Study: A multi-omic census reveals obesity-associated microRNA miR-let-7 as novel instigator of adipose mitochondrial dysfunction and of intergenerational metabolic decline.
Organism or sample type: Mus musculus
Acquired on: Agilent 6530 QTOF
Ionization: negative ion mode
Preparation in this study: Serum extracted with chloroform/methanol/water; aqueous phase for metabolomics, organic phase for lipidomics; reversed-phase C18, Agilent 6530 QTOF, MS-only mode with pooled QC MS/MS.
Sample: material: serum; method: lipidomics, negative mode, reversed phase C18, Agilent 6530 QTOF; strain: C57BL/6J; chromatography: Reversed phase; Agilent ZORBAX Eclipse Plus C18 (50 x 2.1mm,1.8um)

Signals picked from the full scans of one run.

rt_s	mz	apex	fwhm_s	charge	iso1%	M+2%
421	845.652	1.7e4	10	-	-	-
422	928.706	4.5e3	7	1	51	35
422	871.671	1.2e4	6	-	-	-
422	890.670	3.3e3	7	1	63	26
423	808.666	6.8e4	7	1	56	16
423	844.653	2.5e4	6	-	-	-
423	922.659	1.9e4	7	1	61	-
423	950.691	1.5e4	7	1	59	20
423	846.648	1.3e4	10	1	42	16
423	898.694	9.1e3	6	1	52	25
423	968.649	4.9e3	7	1	69	30
423	868.688	5.2e4	7	1	60	19
423	802.575	1.1e4	7	1	55	-
423	854.672	4.2e3	7	1	57	-
424	721.544	4.0e3	7	1	41	-
426	778.575	1.0e4	6	1	55	-
427	756.591	5.8e3	6	1	53	-
428	680.617	5.4e3	17	1	55	-
429	804.590	1.3e4	7	1	55	-
430	886.596	3.4e3	8	1	57	-
430	780.590	1.5e4	7	1	48	-
430	654.600	4.3e3	10	-	-	-
430	862.595	3.6e3	7	1	51	32
431	652.588	1.2e4	7	1	46	-
431	1175.776	1.5e4	7	1	79	35
431	628.543	3.8e3	7	1	51	43
436	806.603	3.3e3	15	1	57	-
437	654.569	5.5e3	14	1	56	-
438	678.603	2.0e4	14	1	46	-
438	955.708	6.2e3	8	1	76	31
438	732.578	4.0e3	13	1	53	16
438	873.705	2.5e4	7	1	56	18
439	856.687	2.0e4	7	1	56	18
439	938.691	5.9e3	7	1	55	24
439	796.666	2.5e4	7	1	52	16
439	832.642	8.4e3	7	1	46	43
439	910.661	7.3e3	8	1	59	21
440	886.696	3.4e3	8	1	52	58
440	828.691	7.4e3	7	1	56	-
443	826.677	3.4e3	7	1	73	-
448	674.584	6.7e3	6	1	50	44
448	694.634	3.5e3	10	1	52	-
449	698.629	1.9e4	6	1	44	-
449	638.607	1.1e4	6	1	42	12
449	752.601	7.8e3	7	1	50	-
450	758.605	6.5e3	7	1	51	15
450	723.563	3.9e3	6	-	-	-
450	704.618	1.7e4	7	1	49	17
450	680.584	6.1e3	5	1	68	54
451	668.616	4.7e3	10	-	-	-
451	707.597	3.5e3	6	-	-	-
452	666.606	1.4e4	7	1	40	-
453	642.558	4.3e3	7	1	48	-
453	700.603	9.7e3	6	1	56	50
454	724.645	2.3e4	6	1	48	14
454	664.624	1.4e4	6	1	50	-
454	727.624	4.5e3	8	1	64	-
454	778.617	9.9e3	7	1	53	16
458	668.586	4.5e3	5	-	-	-
458	874.685	4.4e3	7	-	-	-
458	692.618	1.1e4	8	1	53	-
459	810.682	4.3e4	7	1	53	16
459	870.703	3.1e4	6	1	52	19
459	924.675	1.2e4	7	1	55	19
459	900.714	4.8e3	7	1	58	-
459	970.667	4.3e3	7	1	73	33
459	846.659	1.5e4	7	1	61	47
459	952.705	9.6e3	7	1	56	26
459	873.685	9.0e3	7	-	-	-
462	984.741	3.8e3	8	1	66	-
468	766.617	6.7e3	7	1	44	-
469	712.644	2.1e4	7	1	52	15
469	688.601	6.4e3	7	1	55	44
469	715.624	3.6e3	8	1	53	19
469	986.758	3.5e3	8	-	-	-
469	652.624	1.3e4	6	1	48	16
470	529.462	3.1e5	8	1	37	7
471	620.598	2.6e4	6	1	48	11
472	680.619	2.1e5	6	1	45	-
472	656.574	4.7e4	6	1	43	40
472	666.603	8.1e3	7	1	48	-
472	734.591	1.3e4	7	1	49	-
476	706.635	1.7e5	6	1	49	13
476	682.595	5.0e4	5	1	58	47
477	646.613	2.2e4	6	1	52	14
477	709.616	2.0e4	7	1	58	-
477	760.607	1.5e4	7	1	48	15
477	736.644	7.2e3	8	1	60	-
482	527.446	3.7e4	8	1	41	-
484	224.025	4.7e3	104	-	-	-
484	682.621	1.3e4	6	-	-	-
488	729.638	4.8e3	7	1	54	-
488	726.660	2.0e4	7	1	52	19
488	666.639	1.4e4	7	1	53	16
488	780.633	8.5e3	7	1	48	19
488	702.616	8.3e3	7	1	46	-
489	709.645	4.9e3	5	1	42	-
490	752.675	4.0e3	8	1	53	-
490	704.616	3.6e3	7	-	-	-
491	697.618	1.1e4	8	1	50	-
491	1012.774	4.2e3	7	1	75	-
492	694.635	7.7e4	7	1	45	15
492	670.590	2.3e4	7	1	45	43
492	748.606	8.6e3	7	1	55	18
492	724.646	4.7e3	7	-	-	-
492	634.613	1.1e4	7	1	47	-
494	988.775	3.3e3	7	1	79	-
502	736.680	3.6e3	9	1	48	-
504	709.020	4.5e3	66	-	-	-
506	740.675	4.1e3	12	-	-	-
510	684.606	4.3e4	7	1	47	43
510	648.629	2.0e4	7	1	49	14
510	738.662	7.9e3	8	1	51	-
510	708.650	1.5e5	7	1	49	13
510	711.632	2.1e4	8	1	44	12
510	762.622	1.6e4	8	1	48	13
521	724.679	4.1e3	9	-	-	-
522	711.664	4.0e3	7	-	-	-
522	722.665	7.0e3	11	1	51	-
524	754.691	3.5e3	9	1	46	-
538	738.696	5.8e3	8	1	57	18
593	141.113	3.1e4	2	1	4	-
602	141.113	3.2e4	6	-	-	-
603	155.005	3.3e3	3	-	-	-
628	141.113	3.3e4	25	-	-	-
639	775.611	3.4e3	18	1	78	-
640	456.996	3.3e3	287	-	-	-
649	300.009	3.4e3	177	-	-	-
660	155.005	3.3e3	6	-	-	-
669	300.010	3.7e3	158	-	-	-
671	277.184	4.0e3	53	-	-	-
671	538.999	3.6e3	270	-	-	-
675	265.147	5.0e3	54	-	-	-
675	155.002	3.4e3	15	-	-	-
676	305.215	5.6e3	21	-	-	-
677	141.113	3.7e4	80	-	-	-
721	141.113	3.6e4	15	-	-	-
728	305.215	4.1e3	14	-	-	-
729	283.032	3.4e3	72	-	-	-
741	305.215	4.2e3	4	-	-	-
742	141.113	3.6e4	9	-	-	-
760	288.014	3.5e3	9	-	-	-
770	141.113	3.6e4	13	-	-	-
781	288.015	4.2e3	12	-	-	-
782	288.027	4.0e3	6	-	-	-
816	321.000	3.4e3	9	-	-	-
819	141.113	3.6e4	2	-	-	-
819	288.014	5.3e3	3	-	-	-
824	447.032	3.4e3	18	-	-	-
836	321.001	3.7e3	142	-	-	-
840	447.015	3.4e3	19	-	-	-
847	288.012	5.3e3	13	-	-	-
858	447.031	3.5e3	14	1	32	-
859	447.018	3.3e3	6	1	35	-
864	288.012	5.4e3	9	-	-	-
